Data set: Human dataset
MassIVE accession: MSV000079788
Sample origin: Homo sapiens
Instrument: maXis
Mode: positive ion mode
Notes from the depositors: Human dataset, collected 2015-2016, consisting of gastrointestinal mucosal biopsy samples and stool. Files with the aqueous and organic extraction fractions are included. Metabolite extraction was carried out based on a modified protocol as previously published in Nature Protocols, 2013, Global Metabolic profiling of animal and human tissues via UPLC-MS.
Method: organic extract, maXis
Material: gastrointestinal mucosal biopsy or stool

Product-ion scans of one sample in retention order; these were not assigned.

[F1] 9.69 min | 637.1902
[147.090,9]
[239.004,6]
[336.963,35]
[337.965,5]
[393.015,37]
[394.018,6]
[469.032,8]
[525.083,34]
[526.086,9]
[581.136,100]
[582.138,28]
[583.140,5]
[637.188,28]

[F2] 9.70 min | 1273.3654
[581.135,32]
[582.138,10]
[637.187,100]
[638.190,35]
[639.191,8]

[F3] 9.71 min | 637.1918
[147.090,9]
[239.004,6]
[336.964,41]
[337.967,4]
[393.016,44]
[394.019,7]
[469.032,8]
[525.084,43]
[526.087,9]
[581.138,100]
[582.139,30]
[583.141,5]
[637.189,28]

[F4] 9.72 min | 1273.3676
[525.082,5]
[581.135,36]
[582.139,12]
[637.188,100]
[638.190,36]
[639.193,7]

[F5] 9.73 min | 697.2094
[336.961,5]
[393.015,9]
[525.085,9]
[581.135,39]
[582.137,11]
[637.187,27]
[638.190,11]
[659.165,100]
[660.167,21]

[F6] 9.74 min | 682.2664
[239.010,13]
[336.976,33]
[393.031,27]
[525.106,26]
[526.109,35]
[581.161,44]
[582.164,100]
[583.168,50]
[584.166,14]
[637.213,21]
[638.219,78]
[639.221,34]
[640.222,14]
[643.208,15]

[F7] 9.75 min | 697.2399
[138.034,8]
[144.045,5]
[168.043,4]
[204.064,5]
[264.236,8]
[336.978,6]
[525.105,8]
[538.452,5]
[581.159,25]
[582.166,9]
[637.216,20]
[638.224,5]
[659.193,100]
[660.195,27]

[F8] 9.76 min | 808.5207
[146.972,41]
[184.061,100]
[185.064,4]
[603.489,11]
[604.490,5]
[625.469,21]
[626.474,10]
[627.409,5]
[749.452,17]
[750.457,10]
[808.521,25]

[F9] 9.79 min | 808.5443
[146.975,42]
[184.066,100]
[185.068,8]
[603.504,9]
[604.508,5]
[625.488,25]
[626.488,10]
[627.430,4]
[749.474,23]
[750.474,12]
[808.542,30]

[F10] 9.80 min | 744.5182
[109.095,13]
[123.113,9]
[159.074,6]
[161.129,7]
[184.066,100]
[185.067,10]
[247.236,6]
[265.242,8]
[306.266,9]
[339.272,5]
[341.294,6]
[603.506,68]
[604.506,33]
[605.508,14]

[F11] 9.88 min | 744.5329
[135.117,7]
[184.070,77]
[185.071,7]
[263.227,10]
[264.261,9]
[265.253,6]
[337.265,6]
[339.280,9]
[340.292,7]
[341.299,10]
[603.519,100]
[603.585,6]
[604.523,46]
[605.523,7]

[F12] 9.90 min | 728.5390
[107.084,10]
[109.099,7]
[111.116,7]
[135.109,8]
[184.069,38]
[294.313,11]
[307.296,10]
[308.296,13]
[337.266,100]
[338.272,17]
[339.282,47]
[340.284,15]
[392.282,21]
[393.280,10]

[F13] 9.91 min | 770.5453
[97.098,4]
[184.070,100]
[185.074,6]
[267.265,5]
[268.267,4]
[341.295,16]
[627.518,11]
[628.521,14]
[629.534,32]
[630.536,13]

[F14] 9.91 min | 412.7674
[138.035,20]
[180.962,17]
[181.021,26]
[191.033,17]
[191.093,16]
[215.023,17]
[239.176,17]
[319.188,100]
[320.187,20]
[321.200,20]
[337.200,96]
[339.213,26]
[355.214,20]
[365.247,16]

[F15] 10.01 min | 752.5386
[146.978,12]
[171.116,10]
[184.070,100]
[185.074,8]
[189.162,7]
[203.173,9]
[312.324,8]
[361.267,55]
[362.265,26]
[363.279,7]
[392.284,14]
[393.284,12]
[574.478,8]
[613.539,8]

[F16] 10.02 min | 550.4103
[160.009,11]
[192.144,13]
[319.189,23]
[334.163,17]
[378.401,100]
[379.402,37]
[380.407,17]
[396.414,51]
[476.373,23]
[478.385,11]
[506.347,23]
[532.394,20]
[533.396,14]
[550.404,38]

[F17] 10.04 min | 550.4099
[151.135,13]
[155.006,24]
[207.140,13]
[261.253,13]
[337.194,19]
[378.400,100]
[379.404,32]
[389.290,14]
[396.412,50]
[461.311,14]
[478.308,14]
[506.349,22]
[532.401,35]
[550.412,33]

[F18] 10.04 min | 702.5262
[95.084,6]
[121.097,7]
[155.008,8]
[184.071,100]
[185.074,6]
[266.281,8]
[280.265,6]
[313.267,17]
[339.284,27]
[364.253,7]
[561.509,8]
[563.521,14]
[659.273,6]
[660.264,6]

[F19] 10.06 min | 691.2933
[127.079,8]
[138.053,8]
[165.821,9]
[168.062,8]
[184.068,18]
[291.161,8]
[332.027,10]
[407.201,9]
[439.126,8]
[442.795,10]
[465.361,7]
[635.243,7]
[689.316,16]
[691.296,100]

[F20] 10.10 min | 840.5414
[146.976,4]
[184.068,100]
[185.072,11]
[653.531,4]
[654.444,4]
[655.545,7]
[657.485,13]
[781.466,11]
[840.535,8]

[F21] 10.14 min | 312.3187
[102.087,4]
[116.103,11]
[117.107,3]
[130.118,3]
[133.100,4]
[135.118,2]
[144.137,3]
[158.154,2]
[170.222,2]
[172.167,4]
[180.997,2]
[283.165,3]
[284.289,4]
[312.319,100]

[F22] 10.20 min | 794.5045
[184.069,100]
[185.072,9]
[611.444,29]
[612.448,9]
[735.433,16]
[736.436,7]
[794.504,8]

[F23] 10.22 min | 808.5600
[146.979,100]
[184.070,55]
[465.225,5]
[603.518,24]
[604.521,10]
[625.499,56]
[626.503,23]
[627.505,6]
[749.487,45]
[750.490,22]
[751.495,6]
[808.560,71]

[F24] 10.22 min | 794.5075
[184.070,100]
[185.073,11]
[611.448,34]
[612.450,14]
[613.457,5]
[735.435,17]
[736.439,8]
[794.508,9]

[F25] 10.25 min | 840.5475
[124.998,6]
[146.979,9]
[184.069,100]
[185.072,16]
[655.467,10]
[656.476,6]
[657.487,39]
[658.490,17]
[659.451,8]
[779.451,6]
[781.476,29]
[782.480,13]
[838.536,7]
[840.546,26]

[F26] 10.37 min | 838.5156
[146.975,14]
[184.066,100]
[185.067,6]
[565.360,9]
[567.374,8]
[653.443,6]
[655.456,12]
[689.344,14]
[690.345,6]
[691.358,9]
[748.416,15]
[750.427,15]
[751.437,6]
[779.446,7]

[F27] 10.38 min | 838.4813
[146.969,7]
[184.059,100]
[185.062,5]
[565.339,9]
[653.418,8]
[655.429,9]
[655.507,7]
[689.320,10]
[690.323,6]
[691.329,6]
[748.390,14]
[749.386,8]
[750.398,7]
[838.483,6]

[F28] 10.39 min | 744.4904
[104.099,6]
[183.858,5]
[184.059,100]
[185.062,4]
[263.214,6]
[264.245,8]
[266.233,5]
[267.245,10]
[308.275,5]
[339.260,6]
[341.287,7]
[603.481,57]
[604.483,26]
[605.488,9]

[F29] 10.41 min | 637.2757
[165.014,63]
[189.138,17]
[229.078,19]
[241.039,27]
[297.094,45]
[339.252,16]
[353.154,100]
[354.156,28]
[526.172,23]
[581.220,38]
[582.229,17]
[582.239,42]
[621.249,16]
[637.274,83]

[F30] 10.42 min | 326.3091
[97.091,4]
[115.062,4]
[130.112,4]
[149.120,4]
[158.138,4]
[192.088,4]
[216.188,4]
[220.958,4]
[243.208,4]
[256.238,79]
[257.241,21]
[258.244,4]
[284.148,4]
[326.310,100]

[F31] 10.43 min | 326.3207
[94.073,3]
[97.061,4]
[102.085,4]
[130.112,3]
[172.161,3]
[215.878,6]
[238.156,4]
[256.247,57]
[257.250,8]
[258.253,4]
[259.923,3]
[284.279,4]
[285.264,4]
[326.321,100]

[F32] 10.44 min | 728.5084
[121.091,14]
[155.000,33]
[184.062,41]
[305.263,16]
[307.279,19]
[337.251,100]
[338.255,25]
[339.268,86]
[340.267,19]
[341.279,12]
[390.252,21]
[392.267,19]
[587.498,20]
[589.513,11]

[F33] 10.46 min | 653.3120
[159.077,3]
[161.030,9]
[184.064,6]
[225.068,4]
[255.071,4]
[311.130,6]
[337.184,4]
[353.177,8]
[367.190,9]
[385.199,6]
[447.154,10]
[597.252,22]
[598.257,5]
[653.311,100]

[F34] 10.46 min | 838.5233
[146.976,5]
[184.067,100]
[185.070,10]
[651.515,4]
[655.463,11]
[655.543,7]
[656.469,7]
[779.451,8]
[780.456,5]
[838.515,6]

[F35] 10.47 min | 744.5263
[107.081,4]
[124.995,6]
[184.068,100]
[185.075,9]
[263.228,6]
[265.243,8]
[308.280,5]
[337.263,5]
[601.461,5]
[601.497,5]
[602.472,4]
[603.511,58]
[604.514,22]
[742.498,4]

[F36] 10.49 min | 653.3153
[161.034,8]
[184.068,13]
[189.025,7]
[218.143,6]
[281.123,10]
[283.128,8]
[337.178,6]
[353.174,7]
[367.191,11]
[447.155,16]
[597.259,14]
[598.261,10]
[637.322,7]
[653.317,100]

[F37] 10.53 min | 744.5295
[121.100,4]
[124.998,4]
[146.977,6]
[184.069,100]
[185.073,7]
[186.076,5]
[239.230,5]
[263.229,5]
[265.246,4]
[333.202,4]
[341.290,9]
[603.515,61]
[604.518,20]
[605.527,7]

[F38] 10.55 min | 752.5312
[95.084,8]
[117.065,8]
[184.068,100]
[185.072,15]
[269.216,7]
[294.309,8]
[307.288,16]
[361.261,52]
[362.266,17]
[363.276,17]
[392.278,19]
[577.496,10]
[613.529,9]
[615.477,8]

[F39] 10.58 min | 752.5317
[107.082,9]
[184.068,100]
[185.070,15]
[203.172,9]
[270.223,9]
[307.292,10]
[361.263,57]
[362.261,15]
[363.276,20]
[364.276,10]
[392.280,26]
[578.504,11]
[613.533,16]
[749.561,9]

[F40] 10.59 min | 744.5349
[104.105,4]
[135.113,4]
[184.069,100]
[185.073,6]
[339.285,5]
[603.515,35]
[604.519,23]
[605.521,4]

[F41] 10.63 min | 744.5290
[146.977,6]
[184.067,100]
[185.069,5]
[603.508,33]
[604.514,14]
[605.518,5]

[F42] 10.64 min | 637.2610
[147.108,8]
[184.065,7]
[239.036,5]
[271.192,5]
[287.125,4]
[295.084,6]
[351.142,4]
[354.916,4]
[393.061,5]
[449.121,26]
[450.118,4]
[581.204,12]
[582.214,6]
[637.262,100]

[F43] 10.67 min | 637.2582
[147.107,6]
[184.060,5]
[215.130,3]
[227.031,2]
[271.187,3]
[283.089,2]
[295.087,6]
[393.059,2]
[449.116,31]
[450.118,4]
[581.198,13]
[582.204,5]
[583.205,2]
[637.258,100]

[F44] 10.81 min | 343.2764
[120.053,9]
[121.096,9]
[124.995,24]
[139.111,8]
[166.056,10]
[167.062,8]
[175.072,8]
[183.110,9]
[184.069,100]
[256.254,9]
[264.265,72]
[271.283,9]
[283.265,8]
[296.277,8]

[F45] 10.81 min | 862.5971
[184.070,44]
[252.263,12]
[256.260,8]
[264.262,100]
[265.266,20]
[282.271,26]
[502.484,13]
[520.493,44]
[521.497,22]
[522.498,10]
[603.516,8]
[605.531,8]
[844.587,10]
[845.593,9]

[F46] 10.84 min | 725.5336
[146.977,29]
[184.069,68]
[307.291,8]
[337.264,29]
[339.281,16]
[361.266,8]
[392.284,12]
[542.475,94]
[543.479,28]
[544.487,11]
[666.463,100]
[667.464,34]
[668.466,16]
[725.533,39]

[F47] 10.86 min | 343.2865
[98.985,10]
[125.001,33]
[130.037,8]
[135.826,8]
[138.131,6]
[145.101,7]
[150.135,6]
[184.074,100]
[185.079,6]
[256.259,7]
[264.268,77]
[265.274,36]
[277.190,6]
[341.370,9]

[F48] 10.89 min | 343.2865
[112.122,6]
[125.002,29]
[126.000,5]
[137.094,5]
[138.143,5]
[166.062,5]
[168.181,5]
[184.075,100]
[185.076,8]
[221.133,5]
[249.877,5]
[257.267,5]
[264.267,59]
[265.271,25]

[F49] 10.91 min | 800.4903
[146.977,11]
[184.068,100]
[185.072,5]
[617.429,11]
[618.429,7]
[741.414,6]
[742.420,5]
[800.488,8]

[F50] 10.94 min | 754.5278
[124.994,4]
[146.977,7]
[184.067,100]
[185.070,4]
[361.260,11]
[363.276,13]
[392.276,8]

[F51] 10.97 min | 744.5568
[124.996,4]
[184.068,100]
[603.512,13]
[604.516,5]
[605.529,27]
[606.532,6]
[744.560,5]

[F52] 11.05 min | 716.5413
[184.068,57]
[252.262,21]
[264.261,100]
[265.263,25]
[282.271,14]
[506.475,12]
[507.478,6]
[518.475,24]
[519.478,10]
[520.486,6]
[536.485,16]
[537.488,10]
[538.497,6]
[698.532,6]

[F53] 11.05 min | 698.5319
[107.082,5]
[124.998,7]
[133.981,6]
[184.068,100]
[231.109,6]
[252.260,11]
[262.244,6]
[264.261,8]
[265.262,8]
[313.271,6]
[339.278,16]
[410.018,6]
[411.239,6]
[536.484,5]

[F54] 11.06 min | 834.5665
[146.978,43]
[184.068,100]
[185.070,6]
[629.526,11]
[630.535,8]
[650.499,6]
[651.513,28]
[652.509,22]
[653.513,10]
[775.493,26]
[776.504,8]
[779.448,7]
[832.551,6]
[834.565,28]

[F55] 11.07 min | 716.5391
[184.068,35]
[252.260,19]
[253.264,4]
[264.260,100]
[265.263,19]
[272.249,5]
[282.271,11]
[506.473,7]
[518.473,21]
[519.477,10]
[520.483,5]
[536.484,15]
[537.485,6]
[698.528,6]

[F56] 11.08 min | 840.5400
[146.976,18]
[184.068,100]
[388.171,8]
[569.397,9]
[639.468,9]
[653.517,10]
[655.543,20]
[656.543,10]
[657.478,17]
[693.381,21]
[694.387,13]
[752.451,27]
[781.461,13]
[823.533,9]

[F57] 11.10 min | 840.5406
[146.977,8]
[184.068,100]
[185.071,7]
[388.173,8]
[569.397,7]
[655.540,19]
[656.544,12]
[657.483,14]
[693.381,18]
[694.384,6]
[752.457,20]
[754.462,6]
[781.459,10]
[840.534,9]

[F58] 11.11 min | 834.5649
[146.977,31]
[184.068,100]
[185.074,5]
[361.257,7]
[537.288,6]
[573.468,6]
[629.525,10]
[650.566,6]
[651.507,36]
[652.508,14]
[653.523,7]
[775.498,26]
[776.494,14]
[834.564,43]

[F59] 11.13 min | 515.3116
[197.029,8]
[215.041,8]
[253.089,8]
[291.069,35]
[292.073,12]
[347.130,89]
[348.133,23]
[403.190,100]
[404.191,37]
[459.250,43]
[460.253,10]
[512.449,43]
[513.453,15]
[515.311,12]

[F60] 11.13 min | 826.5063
[146.979,11]
[184.068,100]
[185.071,5]
[643.447,15]
[644.451,8]
[767.436,13]
[768.438,6]
[826.505,14]

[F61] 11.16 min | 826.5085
[146.978,12]
[184.069,100]
[185.072,5]
[643.450,16]
[644.452,6]
[767.434,6]
[826.509,7]

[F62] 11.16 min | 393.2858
[95.085,4]
[112.986,4]
[119.083,5]
[121.025,8]
[149.019,100]
[150.021,16]
[161.058,4]
[170.997,8]
[184.068,16]
[184.980,7]
[223.056,4]
[246.818,5]
[385.249,5]
[393.286,5]

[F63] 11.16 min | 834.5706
[124.996,9]
[146.978,60]
[147.982,10]
[184.068,100]
[185.072,10]
[573.469,8]
[629.531,17]
[630.529,9]
[651.512,52]
[652.512,18]
[775.498,43]
[776.508,22]
[832.554,8]
[834.569,60]

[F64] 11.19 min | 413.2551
[104.103,10]
[135.085,13]
[136.999,12]
[163.020,16]
[171.001,19]
[184.069,14]
[189.016,36]
[278.010,12]
[301.134,100]
[301.175,16]
[313.195,14]
[337.201,10]
[411.467,11]
[413.256,63]

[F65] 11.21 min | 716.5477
[184.070,10]
[252.263,21]
[264.264,100]
[265.266,19]
[272.252,5]
[282.273,12]
[506.481,7]
[518.480,22]
[519.483,9]
[520.491,6]
[536.489,14]
[537.493,4]
[698.536,6]

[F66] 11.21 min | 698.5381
[184.069,43]
[247.232,9]
[252.264,20]
[264.263,100]
[265.265,10]
[273.250,8]
[282.276,18]
[313.264,11]
[339.281,9]
[413.250,10]
[506.480,16]
[518.483,11]
[536.487,9]
[622.009,10]

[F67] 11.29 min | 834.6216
[146.987,46]
[184.080,100]
[185.082,6]
[575.520,5]
[629.570,13]
[630.571,6]
[649.537,6]
[651.550,30]
[652.552,20]
[653.562,7]
[775.548,29]
[776.554,9]
[777.552,5]
[834.622,38]

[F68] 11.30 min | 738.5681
[184.080,100]
[185.083,6]
[186.083,5]
[597.507,6]
[735.617,4]
[738.571,80]

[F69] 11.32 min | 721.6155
[184.081,100]
[185.085,11]
[264.279,11]
[265.281,13]
[538.532,4]

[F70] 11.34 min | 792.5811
[184.081,100]
[185.084,9]
[264.278,8]
[605.570,18]
[606.574,11]
[792.580,5]

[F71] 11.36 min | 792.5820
[184.081,100]
[185.085,10]
[186.087,6]
[264.280,14]
[518.509,6]
[605.572,26]
[606.573,14]

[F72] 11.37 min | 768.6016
[146.987,17]
[164.016,11]
[184.081,100]
[185.085,5]
[341.316,5]
[563.559,6]
[564.564,5]
[627.557,10]
[628.560,6]
[629.573,9]
[631.585,7]
[707.526,5]
[709.540,10]
[768.609,11]

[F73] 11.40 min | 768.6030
[146.989,21]
[184.082,100]
[185.089,7]
[563.565,5]
[585.544,7]
[606.584,5]
[627.558,14]
[628.563,6]
[629.576,11]
[709.539,22]
[710.547,11]
[711.548,5]
[766.602,6]
[768.611,14]

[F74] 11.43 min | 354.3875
[95.090,3]
[109.110,2]
[116.112,4]
[140.978,2]
[184.082,10]
[247.192,2]
[260.749,2]
[264.278,3]
[265.280,2]
[284.306,39]
[285.310,10]
[286.317,2]
[312.342,2]
[354.388,100]

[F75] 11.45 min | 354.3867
[116.111,2]
[144.145,5]
[158.160,3]
[184.081,7]
[284.306,53]
[285.309,13]
[354.387,100]

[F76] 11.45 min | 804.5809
[146.988,11]
[184.081,100]
[185.084,7]
[619.490,10]
[620.493,6]
[743.486,8]
[802.560,8]

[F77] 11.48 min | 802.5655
[146.988,19]
[184.082,100]
[185.086,5]
[597.510,5]
[619.494,23]
[620.497,11]
[743.490,15]
[744.494,8]
[802.565,17]

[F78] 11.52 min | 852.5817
[125.006,4]
[146.988,27]
[184.081,100]
[185.082,8]
[385.290,12]
[647.527,5]
[669.511,51]
[670.513,15]
[671.515,7]
[793.510,24]
[794.509,15]
[795.518,5]
[852.583,28]

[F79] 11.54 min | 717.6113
[184.082,100]
[185.084,4]
[264.280,18]
[266.295,5]
[339.299,4]
[538.539,15]
[539.544,7]
[556.551,4]
[573.510,6]
[574.515,6]

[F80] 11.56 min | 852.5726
[146.987,12]
[184.080,100]
[185.081,7]
[385.288,5]
[669.503,20]
[670.508,11]
[793.499,11]
[794.497,12]
[852.572,16]

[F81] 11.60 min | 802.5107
[146.978,75]
[184.069,70]
[313.265,10]
[487.209,8]
[597.469,19]
[598.471,6]
[619.451,100]
[620.454,38]
[621.458,10]
[743.437,52]
[744.442,25]
[745.442,5]
[802.509,61]

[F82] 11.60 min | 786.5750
[184.069,100]
[185.072,18]
[186.074,11]

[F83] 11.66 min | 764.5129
[93.065,4]
[125.000,5]
[159.118,5]
[184.073,100]
[185.076,19]
[186.079,7]
[337.271,10]
[338.277,6]
[339.286,17]
[340.289,7]
[623.496,51]
[624.498,23]
[625.507,11]
[761.579,6]

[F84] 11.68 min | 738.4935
[109.100,5]
[119.082,6]
[145.099,5]
[159.113,4]
[184.071,24]
[201.161,5]
[239.234,8]
[313.270,41]
[314.272,7]
[328.257,7]
[597.478,100]
[598.480,48]
[599.489,19]
[600.494,6]

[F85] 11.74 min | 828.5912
[146.990,21]
[184.083,100]
[185.087,5]
[645.516,28]
[646.520,11]
[769.513,19]
[770.518,8]
[828.589,19]

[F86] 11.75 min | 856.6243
[184.083,100]
[185.086,6]
[283.035,12]
[313.289,18]
[599.532,31]
[600.534,9]
[856.623,4]

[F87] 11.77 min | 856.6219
[184.083,100]
[185.085,10]
[283.032,8]
[313.288,15]
[599.532,25]
[600.532,7]
[856.615,5]

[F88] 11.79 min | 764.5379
[184.079,100]
[185.081,5]
[337.282,5]
[339.298,9]
[623.515,45]
[624.519,21]
[625.524,7]

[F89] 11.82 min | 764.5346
[146.984,4]
[184.078,100]
[185.080,6]
[201.168,4]
[339.296,11]
[623.514,67]
[624.516,40]
[625.520,11]

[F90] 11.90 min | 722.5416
[105.074,6]
[119.090,7]
[131.089,9]
[151.118,4]
[184.083,100]
[185.085,11]
[201.172,4]
[266.301,8]
[279.280,8]
[359.274,23]
[360.278,5]
[361.286,7]
[364.277,12]
[578.551,5]

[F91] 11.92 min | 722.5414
[107.093,4]
[121.107,4]
[131.092,7]
[184.082,100]
[266.303,4]
[279.276,9]
[359.275,24]
[360.277,12]
[361.288,5]
[364.277,9]
[580.545,4]
